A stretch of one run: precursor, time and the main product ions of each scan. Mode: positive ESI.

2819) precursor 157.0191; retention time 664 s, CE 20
large [> 30 %] | 98.975 116.987
medium [10–30 %] | 110.071

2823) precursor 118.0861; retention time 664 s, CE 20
large [> 30 %] | 118.087

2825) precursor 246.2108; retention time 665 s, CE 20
large [> 30 %] | 88.075

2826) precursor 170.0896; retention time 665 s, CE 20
large [> 30 %] | 124.088
medium [10–30 %] | 83.061 96.068 109.077 170.091

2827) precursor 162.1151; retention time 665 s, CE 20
large [> 30 %] | 162.114

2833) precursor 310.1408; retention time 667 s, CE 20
large [> 30 %] | 97.029 130.051 208.061 225.088 273.109 291.119
medium [10–30 %] | 81.033 147.078 238.070 274.112

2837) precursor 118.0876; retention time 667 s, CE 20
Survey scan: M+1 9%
large [> 30 %] | 118.088

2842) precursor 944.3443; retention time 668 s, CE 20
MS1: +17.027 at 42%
large [> 30 %] | 740.289

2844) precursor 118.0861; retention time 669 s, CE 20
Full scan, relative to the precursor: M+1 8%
large [> 30 %] | 118.087

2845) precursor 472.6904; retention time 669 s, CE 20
large [> 30 %] | 102.056

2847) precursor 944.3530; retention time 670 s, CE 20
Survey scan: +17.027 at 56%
large [> 30 %] | 944.361

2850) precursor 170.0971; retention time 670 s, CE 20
large [> 30 %] | 124.088
medium [10–30 %] | 83.061 96.068 109.077 170.093

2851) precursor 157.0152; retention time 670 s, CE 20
large [> 30 %] | 98.976 110.072

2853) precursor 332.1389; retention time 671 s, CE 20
large [> 30 %] | 331.111 332.139

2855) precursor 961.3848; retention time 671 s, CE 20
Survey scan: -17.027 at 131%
large [> 30 %] | 944.365 945.363

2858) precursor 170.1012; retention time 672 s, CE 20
large [> 30 %] | 124.088
medium [10–30 %] | 83.060 96.069 109.077

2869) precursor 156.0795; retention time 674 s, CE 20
large [> 30 %] | 98.975 110.071

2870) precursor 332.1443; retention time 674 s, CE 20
large [> 30 %] | 314.129 332.141

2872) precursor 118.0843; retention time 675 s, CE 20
large [> 30 %] | 118.087

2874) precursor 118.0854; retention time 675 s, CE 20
large [> 30 %] | 118.087

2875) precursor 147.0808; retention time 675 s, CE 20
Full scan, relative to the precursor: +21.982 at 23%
large [> 30 %] | 84.045
medium [10–30 %] | 130.051

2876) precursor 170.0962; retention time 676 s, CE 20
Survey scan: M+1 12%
large [> 30 %] | 124.088
medium [10–30 %] | 83.060 96.069 109.076 170.093

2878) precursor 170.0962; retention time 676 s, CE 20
large [> 30 %] | 124.088
medium [10–30 %] | 83.061 96.069 97.077 109.077 170.093

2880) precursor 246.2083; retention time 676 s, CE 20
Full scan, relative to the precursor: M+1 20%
large [> 30 %] | 246.206
medium [10–30 %] | 70.065

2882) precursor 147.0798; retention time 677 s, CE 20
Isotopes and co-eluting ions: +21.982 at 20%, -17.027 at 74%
large [> 30 %] | 84.044

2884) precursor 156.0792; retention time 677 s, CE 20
large [> 30 %] | 98.976 110.072

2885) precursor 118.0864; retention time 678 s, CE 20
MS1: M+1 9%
large [> 30 %] | 118.087

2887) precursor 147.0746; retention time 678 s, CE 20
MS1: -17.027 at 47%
large [> 30 %] | 84.045

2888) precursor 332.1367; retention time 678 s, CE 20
large [> 30 %] | 314.126 332.141

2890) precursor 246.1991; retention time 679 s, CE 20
large [> 30 %] | 88.077

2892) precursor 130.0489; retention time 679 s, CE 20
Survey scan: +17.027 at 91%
large [> 30 %] | 84.044

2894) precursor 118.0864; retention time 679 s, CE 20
large [> 30 %] | 118.087

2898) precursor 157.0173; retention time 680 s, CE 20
large [> 30 %] | 98.975 110.071

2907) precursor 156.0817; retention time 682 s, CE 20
large [> 30 %] | 98.976 110.072
medium [10–30 %] | 93.045

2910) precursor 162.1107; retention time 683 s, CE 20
large [> 30 %] | 162.114

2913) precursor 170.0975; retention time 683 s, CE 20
large [> 30 %] | 124.088
medium [10–30 %] | 83.061 96.069 109.077

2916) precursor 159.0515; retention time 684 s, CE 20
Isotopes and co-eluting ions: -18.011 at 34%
large [> 30 %] | 98.976

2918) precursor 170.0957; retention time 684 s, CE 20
large [> 30 %] | 124.088
medium [10–30 %] | 83.060 96.068 97.076 109.077 125.092 170.094

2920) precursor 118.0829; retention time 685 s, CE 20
large [> 30 %] | 118.087

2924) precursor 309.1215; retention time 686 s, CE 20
large [> 30 %] | 97.028 130.051 208.061 225.087 273.109

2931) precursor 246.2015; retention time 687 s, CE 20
large [> 30 %] | 88.076

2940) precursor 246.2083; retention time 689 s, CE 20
large [> 30 %] | 246.206
medium [10–30 %] | 88.077

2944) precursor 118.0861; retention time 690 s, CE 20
large [> 30 %] | 72.081 118.087

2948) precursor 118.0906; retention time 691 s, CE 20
large [> 30 %] | 118.087

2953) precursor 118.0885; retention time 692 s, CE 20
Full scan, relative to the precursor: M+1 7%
large [> 30 %] | 118.088

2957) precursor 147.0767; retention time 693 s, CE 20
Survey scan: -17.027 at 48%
large [> 30 %] | 84.044

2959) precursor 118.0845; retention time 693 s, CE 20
large [> 30 %] | 118.087
medium [10–30 %] | 72.081

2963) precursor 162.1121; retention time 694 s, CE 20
large [> 30 %] | 162.115

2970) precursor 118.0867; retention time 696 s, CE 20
large [> 30 %] | 118.087

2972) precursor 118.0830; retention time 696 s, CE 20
large [> 30 %] | 118.087

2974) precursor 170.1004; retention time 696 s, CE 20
large [> 30 %] | 96.069 124.088
medium [10–30 %] | 83.061 97.076 109.076 125.092
small [≤ 10 %] | 95.060

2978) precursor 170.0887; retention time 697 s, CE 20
large [> 30 %] | 96.068 109.077 124.088
medium [10–30 %] | 83.060 97.076 125.090
small [≤ 10 %] | 95.061

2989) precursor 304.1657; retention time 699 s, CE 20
large [> 30 %] | 304.162

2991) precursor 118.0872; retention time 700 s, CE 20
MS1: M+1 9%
large [> 30 %] | 72.081 118.088

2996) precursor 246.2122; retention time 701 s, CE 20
large [> 30 %] | 88.075 228.195

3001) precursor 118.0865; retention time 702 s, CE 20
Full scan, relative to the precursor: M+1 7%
large [> 30 %] | 118.087

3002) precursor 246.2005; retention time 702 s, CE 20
large [> 30 %] | 88.076 228.197

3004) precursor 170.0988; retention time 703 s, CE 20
large [> 30 %] | 96.068 124.088
medium [10–30 %] | 83.061 109.077

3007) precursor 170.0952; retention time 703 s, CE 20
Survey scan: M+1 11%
large [> 30 %] | 96.068 109.076 124.088
medium [10–30 %] | 83.060 95.060 97.076 170.093

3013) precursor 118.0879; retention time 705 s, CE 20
large [> 30 %] | 118.087

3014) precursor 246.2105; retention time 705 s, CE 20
large [> 30 %] | 88.076 246.207

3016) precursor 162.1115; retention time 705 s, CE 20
large [> 30 %] | 162.113

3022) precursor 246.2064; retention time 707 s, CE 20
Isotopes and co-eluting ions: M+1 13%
large [> 30 %] | 246.207
medium [10–30 %] | 88.076

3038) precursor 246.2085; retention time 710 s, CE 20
large [> 30 %] | 246.207
medium [10–30 %] | 228.196

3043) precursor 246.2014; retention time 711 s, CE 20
large [> 30 %] | 70.065 88.076 228.196

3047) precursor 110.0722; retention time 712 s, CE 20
large [> 30 %] | 82.052

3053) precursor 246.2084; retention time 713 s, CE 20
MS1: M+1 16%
large [> 30 %] | 246.207
medium [10–30 %] | 228.196

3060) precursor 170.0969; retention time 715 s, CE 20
large [> 30 %] | 96.068 109.077 124.088
medium [10–30 %] | 83.061 95.060 97.076

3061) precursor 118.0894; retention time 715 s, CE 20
large [> 30 %] | 118.087

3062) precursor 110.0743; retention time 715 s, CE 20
large [> 30 %] | 83.061

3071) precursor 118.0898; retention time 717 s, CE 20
large [> 30 %] | 118.087

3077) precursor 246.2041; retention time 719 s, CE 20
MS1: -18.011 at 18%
large [> 30 %] | 246.207
medium [10–30 %] | 106.085

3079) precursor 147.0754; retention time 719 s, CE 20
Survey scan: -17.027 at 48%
large [> 30 %] | 84.045

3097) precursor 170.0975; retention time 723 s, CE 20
large [> 30 %] | 96.068 109.077 124.088 170.094
medium [10–30 %] | 83.061 95.061 97.075 126.104
small [≤ 10 %] | 81.045

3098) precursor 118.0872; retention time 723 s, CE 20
large [> 30 %] | 118.087

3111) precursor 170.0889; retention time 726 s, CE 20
large [> 30 %] | 96.068 109.077 124.088
medium [10–30 %] | 83.061 95.061 97.076 125.071 126.104
small [≤ 10 %] | 125.091

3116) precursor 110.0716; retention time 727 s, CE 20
large [> 30 %] | 110.072

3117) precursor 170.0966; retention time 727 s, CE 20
large [> 30 %] | 96.068 109.077 124.088 170.094
medium [10–30 %] | 68.049 83.061 95.061 97.076 125.072 126.104

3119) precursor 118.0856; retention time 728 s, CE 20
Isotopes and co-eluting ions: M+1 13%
large [> 30 %] | 118.088

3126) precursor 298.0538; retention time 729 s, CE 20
large [> 30 %] | 177.034

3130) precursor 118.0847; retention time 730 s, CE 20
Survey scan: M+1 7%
large [> 30 %] | 118.087
medium [10–30 %] | 72.082

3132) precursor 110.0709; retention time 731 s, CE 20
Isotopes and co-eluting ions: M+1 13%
large [> 30 %] | 82.052

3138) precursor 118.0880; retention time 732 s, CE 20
large [> 30 %] | 118.087

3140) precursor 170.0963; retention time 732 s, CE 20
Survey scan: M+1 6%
large [> 30 %] | 96.068 109.076 124.088 170.094
medium [10–30 %] | 83.061 95.061 97.076 126.104
small [≤ 10 %] | 68.050 125.072

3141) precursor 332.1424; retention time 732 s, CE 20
large [> 30 %] | 332.140

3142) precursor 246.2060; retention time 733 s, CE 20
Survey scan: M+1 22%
large [> 30 %] | 246.207
medium [10–30 %] | 88.076

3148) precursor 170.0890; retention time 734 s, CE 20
large [> 30 %] | 96.068 109.077 124.088
medium [10–30 %] | 68.049 83.060 95.061 97.076 125.072 126.104

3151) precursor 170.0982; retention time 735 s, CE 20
large [> 30 %] | 95.061 96.068 109.077 124.088
medium [10–30 %] | 83.061 97.075 126.103
small [≤ 10 %] | 68.050 125.073

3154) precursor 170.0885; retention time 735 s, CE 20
large [> 30 %] | 96.068 124.088
medium [10–30 %] | 83.061 95.060 97.076 109.077 126.104
small [≤ 10 %] | 68.050 125.072

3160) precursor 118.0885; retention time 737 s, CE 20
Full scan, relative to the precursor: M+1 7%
large [> 30 %] | 118.087

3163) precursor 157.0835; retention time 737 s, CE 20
large [> 30 %] | 110.072
medium [10–30 %] | 83.060 93.045 95.061
small [≤ 10 %] | 82.052 98.976 111.076

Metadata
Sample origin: Homo sapiens
MS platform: Bruker Impact II QqTOF
Study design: Serum metabolomics of adults with NAFLD-related cirrhosis, grouped as compensated or decompensated at baseline. The study asks whether serum metabolic signatures support gut microbial signatures of hepatic decompensation.
Material: serum
Method: HILIC; SeQuant ZIC-pHILIC Column; Bruker Impact II QqTOF
Clinical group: compensated NAFLD-related cirrhosis
Sample: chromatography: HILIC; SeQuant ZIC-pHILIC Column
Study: Cirrhosis-related metabolomics study
Repository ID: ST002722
